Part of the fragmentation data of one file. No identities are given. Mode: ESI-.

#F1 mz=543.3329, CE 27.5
M/Z: 59.0125; 483.3115; 543.3361
rel_int: 100; 6; 5

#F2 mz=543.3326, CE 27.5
M/Z: 59.0125; 483.3112
rel_int: 100; 10

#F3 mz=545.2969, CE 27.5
M/Z: 309.2071; 197.1177; 253.0926; 291.1967; 59.0126; 111.0804; 310.2105; 101.0232; 89.0232; 71.0126; 211.1336; 169.1226; 161.0444; 97.0282; 113.0233; 227.1283; 292.1998; 165.1276; 198.1210; 171.1017; 199.1338; 85.0282
rel_int: 100; 59; 43; 41; 16; 12; 12; 12; 11; 9; 7; 5; 5; 5; 5; 4; 4; 4; 4; 3; 3; 3

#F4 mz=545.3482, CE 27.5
M/Z: 59.0125; 485.3273; 486.3307; 439.3220
rel_int: 100; 48; 10; 3

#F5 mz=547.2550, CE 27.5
M/Z: 160.0157; 175.0392; 547.2543; 132.0207; 134.0363; 145.0286; 59.0125; 265.0714; 193.0500; 119.0492; 163.0392; 71.0126; 235.0607; 205.0500; 61.9870; 176.0424; 133.0291; 161.0191; 161.0599; 101.0232; 117.0333; 89.0231
rel_int: 100; 100; 99; 22; 18; 16; 13; 13; 12; 10; 9; 8; 8; 7; 7; 7; 5; 5; 5; 5; 5; 4

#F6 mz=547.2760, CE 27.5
M/Z: 59.0125; 547.2767; 89.0232; 71.0126; 101.0233; 119.0339; 113.0233; 85.0283; 179.0554; 72.9917; 61.9871; 83.0127; 73.0283; 161.0442; 143.0342; 161.0234; 95.0125; 87.0076; 58.0047; 149.0443; 139.0388; 99.0075
rel_int: 100; 96; 78; 65; 46; 37; 27; 16; 15; 7; 7; 6; 6; 6; 5; 5; 5; 5; 4; 4; 4; 3

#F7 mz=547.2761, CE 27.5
M/Z: 59.0125; 547.2766; 71.0126; 89.0232; 101.0233; 119.0339; 113.0234; 145.0286; 85.0282; 179.0556; 161.0447; 72.9918; 73.0281; 83.0126; 58.0047; 61.9870; 117.0336; 87.0075; 161.0241; 143.0338; 95.0126; 99.0074
rel_int: 100; 83; 67; 66; 42; 35; 22; 18; 16; 11; 7; 6; 6; 5; 5; 5; 5; 5; 5; 4; 4; 4

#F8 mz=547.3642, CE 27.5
M/Z: 59.0125; 547.3637
rel_int: 100; 3

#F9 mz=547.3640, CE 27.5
M/Z: 59.0125
rel_int: 100

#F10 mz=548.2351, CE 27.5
M/Z: 61.9870; 59.0125; 152.9950; 78.9579; 71.0125; 101.0232; 113.0233; 177.0188; 461.1946; 89.0231; 179.0343; 133.0288
rel_int: 100; 52; 14; 8; 7; 5; 4; 3; 2; 2; 2; 2

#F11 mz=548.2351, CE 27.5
M/Z: 61.9870; 59.0125; 152.9950; 78.9579; 71.0125; 101.0232; 113.0233; 177.0188; 461.1946; 89.0231; 179.0343; 133.0288
rel_int: 100; 52; 14; 8; 7; 5; 4; 3; 2; 2; 2; 2

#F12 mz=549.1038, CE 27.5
M/Z: 121.0284; 165.0184; 549.1039; 122.0318; 59.0125; 166.0219; 197.0604; 417.0988; 181.0652
rel_int: 100; 56; 26; 5; 3; 2; 2; 2; 2

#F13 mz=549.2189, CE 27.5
M/Z: 449.2028; 269.1394; 59.0125; 89.0232; 71.0126; 209.1178; 161.0237; 101.0233; 450.2067; 145.0286; 113.0235; 119.0338; 179.0341; 85.0283; 177.0550; 179.0555; 99.0077; 99.0439; 133.0288; 207.1383; 225.1492; 73.0282
rel_int: 100; 89; 84; 34; 34; 25; 25; 20; 13; 12; 11; 10; 10; 9; 9; 9; 9; 8; 8; 8; 7; 7

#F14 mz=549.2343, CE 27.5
M/Z: 161.0235; 549.2342; 133.0285; 135.0442; 145.0285; 59.0125; 162.0269; 72.9918; 179.0340; 71.0125; 117.0336; 61.9870; 101.0230; 89.0230
rel_int: 100; 72; 31; 8; 8; 6; 5; 4; 4; 4; 4; 2; 2; 2

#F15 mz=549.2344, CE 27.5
M/Z: 145.0286; 549.2318; 117.0335; 163.0393; 119.0493; 59.0125; 146.0320; 71.0125; 89.0232; 161.0233; 205.0504; 85.0284; 61.9870
rel_int: 100; 58; 26; 14; 11; 9; 5; 5; 3; 3; 2; 2; 2

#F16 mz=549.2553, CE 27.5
M/Z: 59.0125; 89.0232; 71.0125; 549.2552; 101.0232; 119.0339; 113.0233; 85.0282; 179.0554; 161.0446; 387.2024; 72.9918; 143.0340; 73.0282; 95.0127; 83.0126; 58.0047; 131.0340; 87.0076; 149.0445; 57.0333; 137.0963
rel_int: 100; 94; 92; 62; 58; 46; 35; 22; 20; 15; 12; 10; 8; 7; 6; 6; 5; 5; 5; 3; 3; 3

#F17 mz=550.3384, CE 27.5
M/Z: 61.9870; 59.0125
rel_int: 100; 6

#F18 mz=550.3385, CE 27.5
M/Z: 61.9870; 59.0124
rel_int: 100; 2

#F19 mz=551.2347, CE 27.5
M/Z: 59.0125; 145.0285; 507.2395; 71.0125; 101.0232; 465.2323; 551.2321; 113.0234; 85.0282; 73.0282; 163.0393; 333.1917; 119.0491; 89.0231; 205.0491; 61.9871; 117.0336; 99.0074; 83.0126; 161.0446; 265.0717; 137.0232
rel_int: 100; 43; 43; 41; 35; 25; 24; 23; 20; 18; 14; 14; 13; 12; 12; 12; 11; 11; 10; 10; 9; 8

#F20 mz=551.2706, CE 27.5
M/Z: 551.2713; 213.1492; 143.0341; 59.0125; 81.0333; 227.1648; 71.0126; 73.0282; 255.1601; 195.1386; 237.1495; 209.1541; 61.9869; 183.1384; 71.0489; 101.0232; 191.1431; 197.1541; 99.0440; 145.0287; 89.0231; 58.0046
rel_int: 100; 26; 17; 16; 12; 11; 10; 10; 9; 7; 6; 6; 5; 4; 4; 3; 3; 3; 3; 2; 2; 2

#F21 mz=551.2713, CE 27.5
M/Z: 59.0125; 507.2807; 71.0125; 101.0232; 145.0285; 508.2846; 85.0282; 61.9871; 113.0233; 161.0235; 73.0282; 163.0390; 137.0235; 89.0232; 119.0488; 465.2717; 83.0125; 205.0502; 152.0104; 489.2697; 108.0207; 265.0716
rel_int: 100; 81; 17; 14; 13; 11; 10; 10; 9; 8; 7; 6; 6; 5; 5; 5; 4; 4; 4; 4; 3; 3

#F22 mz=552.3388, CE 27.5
M/Z: 61.9870; 300.2783; 301.6765; 450.7647; 89.9112; 103.0983
rel_int: 100; 3; 2; 2; 2; 2

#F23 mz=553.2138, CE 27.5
M/Z: 88.9868; 89.0232; 60.9917; 59.0125; 71.0126; 61.9870; 101.0234; 113.0233; 99.0076; 463.2177; 85.0283; 72.9916; 229.1447; 87.0074; 149.0445; 88.0028; 73.0282; 161.0444; 119.0338; 83.0126; 75.0074
rel_int: 100; 20; 16; 14; 12; 10; 8; 7; 6; 5; 5; 5; 5; 4; 4; 3; 3; 3; 3; 2; 2

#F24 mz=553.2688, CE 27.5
M/Z: 553.2705; 80.9639; 471.3481; 255.2328; 94.9796; 225.0072; 79.9561; 164.9854; 480.3101; 71.0125; 472.3504; 78.9846; 148.9908; 134.9749; 59.0125; 152.9849; 106.9799; 122.9749; 125.0237; 85.0284; 299.0451; 61.9870
rel_int: 100; 65; 35; 20; 16; 14; 10; 10; 8; 7; 6; 5; 5; 4; 4; 4; 4; 3; 3; 3; 2; 2

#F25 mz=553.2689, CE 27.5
M/Z: 553.2687; 80.9639; 94.9796; 225.0070; 164.9854; 79.9561; 71.0126; 78.9846; 61.9870; 152.9854; 148.9904; 122.9745; 134.9747; 471.3472; 125.0232; 299.0443; 85.0282; 87.0074; 106.9798; 101.0233; 206.9965; 253.2183
rel_int: 100; 68; 15; 15; 12; 11; 7; 7; 6; 6; 5; 5; 5; 4; 3; 3; 3; 3; 3; 3; 3; 3

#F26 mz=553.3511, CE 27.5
M/Z: 471.3480; 553.3519; 472.3509; 80.9639; 61.9870; 94.9798; 225.0071; 164.9854; 79.9561
rel_int: 100; 49; 19; 16; 8; 3; 3; 3; 2

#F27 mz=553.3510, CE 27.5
M/Z: 471.3479; 553.3518; 80.9639; 472.3511; 61.9870; 94.9796; 164.9854; 225.0070; 79.9560; 71.0127; 152.9851; 78.9846; 148.9907; 125.0235; 134.9750; 106.9795; 87.0075; 122.9747; 253.2166; 101.0232; 206.9955
rel_int: 100; 62; 42; 18; 11; 10; 9; 9; 7; 5; 4; 4; 4; 3; 3; 3; 2; 2; 2; 2; 2

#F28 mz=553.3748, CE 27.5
M/Z: 59.0125; 61.9870; 493.3538
rel_int: 100; 2; 2

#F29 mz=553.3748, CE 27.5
M/Z: 59.0125
rel_int: 100

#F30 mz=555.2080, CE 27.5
M/Z: 161.0235; 555.2075; 133.0285; 59.0125; 71.0125; 113.0233; 162.0269; 135.0441; 89.0232; 85.0282; 101.0232
rel_int: 100; 33; 31; 8; 7; 7; 5; 5; 5; 4; 2

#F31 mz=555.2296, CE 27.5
M/Z: 88.9868; 60.9918; 89.0232; 59.0124; 145.0285; 113.0236; 71.0126; 465.2337; 269.0451; 101.0231; 72.9919; 161.0236; 87.0076; 73.0282; 99.0074; 88.0027; 85.0283; 75.0075; 125.0236; 61.9870; 83.0126; 479.1945
rel_int: 100; 15; 13; 9; 7; 6; 6; 6; 5; 5; 5; 4; 4; 4; 4; 3; 3; 3; 2; 2; 2; 2

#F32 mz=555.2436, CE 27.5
M/Z: 197.0450; 72.9918; 555.2469; 135.0442; 179.0343; 113.0234; 123.0441; 230.0942; 71.0125; 85.0283; 201.0551; 229.0864; 59.0125; 182.0214; 61.9870; 202.0630; 203.0709; 145.0287; 198.0482; 95.0127; 138.0313; 247.0971
rel_int: 100; 79; 74; 45; 40; 25; 24; 16; 13; 12; 12; 11; 9; 8; 8; 7; 6; 6; 6; 5; 5; 5

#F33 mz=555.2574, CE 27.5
M/Z: 555.2582; 152.9949; 78.9578; 327.2173; 171.1017; 211.1335; 229.1441; 85.0282; 161.0236; 171.0054; 61.9870; 183.1382; 328.2205; 227.0319; 59.0125; 221.1174; 97.0646; 96.9682; 71.0126; 463.2118; 113.0232; 137.0961
rel_int: 100; 40; 32; 31; 22; 16; 11; 9; 5; 5; 4; 4; 4; 3; 3; 3; 3; 3; 3; 2; 2; 2

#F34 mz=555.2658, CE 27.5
M/Z: 495.2448; 71.0126; 101.0233; 59.0126; 113.0233; 85.0282; 496.2488; 73.0282; 89.0233; 161.0446; 333.1916; 99.0077; 83.0127; 231.1592; 61.9871; 159.0292; 87.0076; 555.2739; 72.9918; 95.0127; 111.0078; 161.0234
rel_int: 100; 33; 29; 28; 18; 17; 13; 10; 10; 10; 7; 6; 6; 5; 5; 5; 4; 4; 4; 4; 3; 3

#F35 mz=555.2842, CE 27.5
M/Z: 555.2842; 80.9639; 94.9796; 225.0070; 79.9561; 164.9854; 71.0125; 78.9847; 148.9903; 134.9745; 152.9859; 122.9748; 106.9796; 85.0282; 125.0233; 299.0445; 87.0075; 255.2321; 206.9965; 70.0162; 101.0233; 73.0282
rel_int: 100; 58; 13; 10; 9; 8; 7; 5; 5; 4; 4; 3; 3; 2; 2; 2; 2; 2; 2; 1; 1; 1

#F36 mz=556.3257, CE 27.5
M/Z: 61.9870; 556.3255; 471.3484; 472.3502
rel_int: 100; 52; 8; 2

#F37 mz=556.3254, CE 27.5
M/Z: 61.9870; 556.3264; 471.3478; 287.2228; 472.3501
rel_int: 100; 59; 10; 3; 2

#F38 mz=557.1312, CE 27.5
M/Z: 381.0980; 113.0233; 85.0283; 151.0028; 201.0915; 134.0364; 161.0447; 71.0125; 363.0873; 229.0867; 557.1299; 59.0125; 107.0127; 95.0127; 125.0235; 382.1011; 151.0391; 152.9949; 65.0019; 78.9577; 89.0232; 351.0868
rel_int: 100; 79; 40; 35; 33; 32; 32; 31; 20; 18; 17; 14; 14; 13; 12; 12; 10; 10; 10; 9; 8; 7

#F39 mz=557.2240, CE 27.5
M/Z: 161.0236; 557.2230; 133.0286; 113.0234; 59.0125; 71.0125; 85.0282; 161.0450; 101.0232; 162.0269; 134.0371; 135.0444; 89.0232; 249.1343; 73.0282; 381.0981; 395.1919
rel_int: 100; 45; 28; 13; 9; 8; 8; 5; 5; 5; 5; 5; 3; 3; 2; 2; 2

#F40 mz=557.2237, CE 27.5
M/Z: 557.2236; 113.0233; 85.0282; 71.0125; 202.0630; 231.1022; 187.0756; 59.0125; 95.0127; 89.0231; 201.0552; 173.0603; 57.0332; 101.0232; 159.0443; 187.0404; 411.1653; 134.0362; 161.0445; 172.0520; 249.1128; 216.0782
rel_int: 100; 83; 49; 42; 39; 38; 29; 20; 19; 11; 9; 7; 5; 4; 4; 4; 4; 4; 4; 3; 3; 3

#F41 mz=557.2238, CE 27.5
M/Z: 113.0233; 134.0364; 161.0444; 85.0283; 71.0126; 161.0233; 95.0126; 59.0125; 557.2161; 89.0232; 381.0975; 151.0392; 133.0285; 459.1509; 143.0340; 57.0332; 61.9870; 101.0232; 123.0442; 353.1025; 460.1577; 114.0266
rel_int: 100; 53; 46; 37; 37; 27; 16; 15; 14; 11; 10; 9; 7; 7; 6; 4; 4; 4; 3; 3; 3; 3

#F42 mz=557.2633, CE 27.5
M/Z: 96.9589; 381.0978; 113.0233; 557.2656; 61.9870; 85.0282; 71.0125; 161.0446; 134.0363; 151.0028; 59.0125; 382.1016; 95.0126; 151.0391; 459.1515; 107.0126; 89.0231; 309.0405; 363.0880; 125.0234; 229.0868; 123.0443
rel_int: 100; 83; 68; 46; 39; 28; 26; 25; 25; 20; 13; 13; 12; 11; 8; 8; 7; 7; 6; 6; 6; 6

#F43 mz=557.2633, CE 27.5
M/Z: 96.9589; 381.0978; 113.0233; 557.2656; 61.9870; 85.0282; 71.0125; 161.0446; 134.0363; 151.0028; 59.0125; 382.1016; 95.0126; 151.0391; 459.1515; 107.0126; 89.0231; 309.0405; 363.0880; 125.0234; 229.0868; 123.0443
rel_int: 100; 83; 68; 46; 39; 28; 26; 25; 25; 20; 13; 13; 12; 11; 8; 8; 7; 7; 6; 6; 6; 6

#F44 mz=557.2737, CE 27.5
M/Z: 557.2750; 152.9949; 171.1018; 329.2332; 78.9577; 211.1334; 229.1439; 161.0235; 139.1118; 99.0804; 171.0055; 113.0232; 127.1118; 330.2368; 59.0125; 133.0286; 183.1381; 227.0323; 85.0282; 96.9685; 61.9871; 71.0124
rel_int: 100; 44; 40; 38; 31; 19; 13; 11; 10; 6; 5; 5; 4; 4; 4; 4; 4; 4; 3; 3; 3; 3

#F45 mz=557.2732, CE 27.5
M/Z: 557.2735; 152.9949; 78.9578; 329.2332; 211.1333; 229.1441; 171.1016; 113.0234; 183.1386; 59.0125; 99.0803; 335.2232; 171.0053; 381.0976; 330.2377; 61.9870; 127.1121; 255.0284; 71.0125; 227.0323; 139.1119; 85.0282
rel_int: 100; 48; 36; 36; 34; 20; 13; 6; 6; 5; 5; 5; 4; 4; 4; 4; 3; 3; 3; 3; 3; 3

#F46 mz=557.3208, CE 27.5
M/Z: 61.9870
rel_int: 100

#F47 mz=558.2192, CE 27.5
M/Z: 61.9870; 113.0234; 59.0125; 145.0286
rel_int: 100; 3; 2; 2

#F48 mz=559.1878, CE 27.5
M/Z: 217.0712; 125.0598; 107.0491; 84.0204; 97.0647; 95.0490; 137.0599; 218.0749; 83.0489; 110.0362; 119.0490; 155.0704
rel_int: 100; 36; 18; 10; 10; 7; 5; 5; 2; 2; 2; 2

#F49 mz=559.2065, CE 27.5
M/Z: 559.2061; 80.9639; 225.0069; 61.9870; 94.9796; 71.0125; 164.9854; 99.0075; 59.0125; 79.9561; 101.0232; 78.9847; 152.9853; 134.9748; 148.9902; 87.0076; 125.0233; 73.0281; 85.0283; 89.0232; 113.0232; 527.1789
rel_int: 100; 56; 17; 14; 13; 12; 11; 8; 8; 8; 7; 5; 5; 5; 5; 5; 4; 4; 4; 4; 4; 3

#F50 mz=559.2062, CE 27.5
M/Z: 559.2062; 80.9639; 61.9870; 225.0070; 94.9796; 164.9854; 71.0125; 79.9560; 125.0233; 101.0232; 152.9852; 85.0282; 59.0125; 78.9846; 148.9903; 134.9747; 89.0232; 87.0074; 99.0074; 209.1178; 113.0231; 73.0281
rel_int: 100; 53; 35; 16; 12; 10; 9; 8; 7; 5; 5; 5; 4; 4; 4; 4; 4; 3; 3; 3; 3; 2

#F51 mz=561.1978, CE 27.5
M/Z: 561.1984; 152.0106; 108.0206; 59.0125; 71.0125; 89.0232; 109.0285; 101.0232; 153.0186; 137.0234; 113.0233; 119.0339; 85.0282; 315.0720; 161.0447; 179.0553; 73.0282; 95.0127; 61.9869; 201.1276; 219.1388; 399.2400
rel_int: 100; 52; 38; 34; 30; 28; 24; 19; 16; 15; 13; 13; 11; 9; 6; 5; 4; 4; 3; 3; 3; 3

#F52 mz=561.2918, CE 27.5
M/Z: 59.0125; 89.0232; 71.0125; 101.0232; 119.0339; 113.0233; 561.2915; 85.0282; 179.0552; 161.0446; 143.0340; 72.9918; 147.0444; 58.0047; 179.0343; 87.0075; 131.0341; 95.0127; 73.0282; 83.0126; 149.0441; 399.2371
rel_int: 100; 90; 72; 44; 44; 31; 29; 15; 15; 10; 7; 6; 6; 5; 5; 4; 4; 4; 3; 3; 3; 3

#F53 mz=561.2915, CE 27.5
M/Z: 59.0125; 89.0231; 71.0125; 101.0232; 119.0339; 113.0232; 561.2916; 179.0553; 85.0282; 161.0445; 72.9918; 143.0339; 145.0282; 61.9871; 87.0075; 58.0048; 95.0127; 131.0342; 73.0281; 83.0124; 57.0333; 161.0236
rel_int: 100; 84; 68; 49; 42; 28; 28; 16; 15; 9; 8; 7; 7; 6; 6; 5; 5; 5; 4; 4; 3; 3

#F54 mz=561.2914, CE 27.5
M/Z: 59.0125; 89.0232; 71.0125; 101.0232; 119.0339; 113.0233; 179.0554; 85.0282; 161.0447; 72.9918; 143.0341; 221.0663; 561.2925; 87.0075; 131.0340; 58.0047; 95.0126; 73.0282; 83.0126; 149.0448; 145.0286; 61.9870
rel_int: 100; 97; 83; 46; 38; 32; 18; 16; 10; 9; 7; 7; 6; 6; 6; 5; 5; 5; 4; 3; 3; 2

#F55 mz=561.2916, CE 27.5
M/Z: 59.0125; 89.0232; 71.0125; 101.0232; 561.2906; 119.0339; 113.0233; 85.0283; 179.0553; 161.0447; 399.2391; 73.0282; 72.9918; 143.0340; 58.0047; 83.0126; 95.0127; 87.0075; 131.0340; 99.0076; 149.0446; 57.0332
rel_int: 100; 85; 83; 51; 51; 40; 33; 20; 14; 10; 10; 7; 7; 7; 6; 5; 5; 5; 4; 4; 4; 3

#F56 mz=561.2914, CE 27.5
M/Z: 561.2986; 59.0125; 71.0125; 89.0232; 175.0393; 160.0157; 101.0232; 119.0339; 113.0233; 193.0500; 145.0286; 134.0364; 85.0283; 235.0608; 132.0208; 295.0823; 161.0447; 179.0553; 399.2378; 265.0720; 117.0334; 72.9918
rel_int: 100; 94; 75; 68; 58; 53; 52; 34; 31; 31; 24; 22; 20; 20; 12; 11; 11; 10; 10; 8; 8; 7

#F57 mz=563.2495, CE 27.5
M/Z: 175.0393; 563.2486; 160.0157; 132.0207; 134.0364; 193.0499; 59.0125; 176.0426; 161.0191; 71.0126; 133.0291; 149.0600; 101.0231; 89.0232; 145.0287; 85.0283; 113.0231; 61.9870
rel_int: 100; 100; 94; 19; 17; 12; 8; 6; 6; 5; 5; 3; 3; 3; 2; 2; 2; 2

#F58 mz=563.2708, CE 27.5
M/Z: 59.0125; 61.9869; 71.0125; 89.0234; 101.0232; 113.0233; 85.0282; 99.0077; 73.0281; 149.0445; 145.0282; 87.0076; 119.0338; 161.0234; 83.0125; 179.0335; 135.0443; 137.0235; 72.9917; 161.0451; 163.0395; 503.2473
rel_int: 100; 94; 78; 70; 57; 42; 39; 35; 27; 26; 24; 23; 22; 22; 22; 21; 18; 17; 17; 15; 13; 13

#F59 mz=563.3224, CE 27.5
M/Z: 59.0125; 223.1335; 481.2575; 152.9946; 245.0427; 78.9578; 253.2177
rel_int: 100; 14; 8; 5; 5; 5; 2

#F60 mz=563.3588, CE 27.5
M/Z: 59.0125; 485.3271; 503.3384; 441.3371; 61.9870; 504.3388; 439.3216; 425.3086; 80.9638; 486.3287; 442.3394; 563.3554; 409.2737; 407.2947; 421.3111; 225.0063; 71.0125; 117.0331; 277.2173; 440.3253; 467.3192; 459.3452
rel_int: 100; 38; 36; 36; 15; 11; 11; 11; 8; 7; 7; 5; 5; 4; 3; 3; 3; 2; 2; 2; 2; 2

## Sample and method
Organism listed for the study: Catalpa ovata
Mass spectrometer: Q Exactive
Dataset: Reference metabolome of Catalpa ovata, several tissues, redundant spectra removed
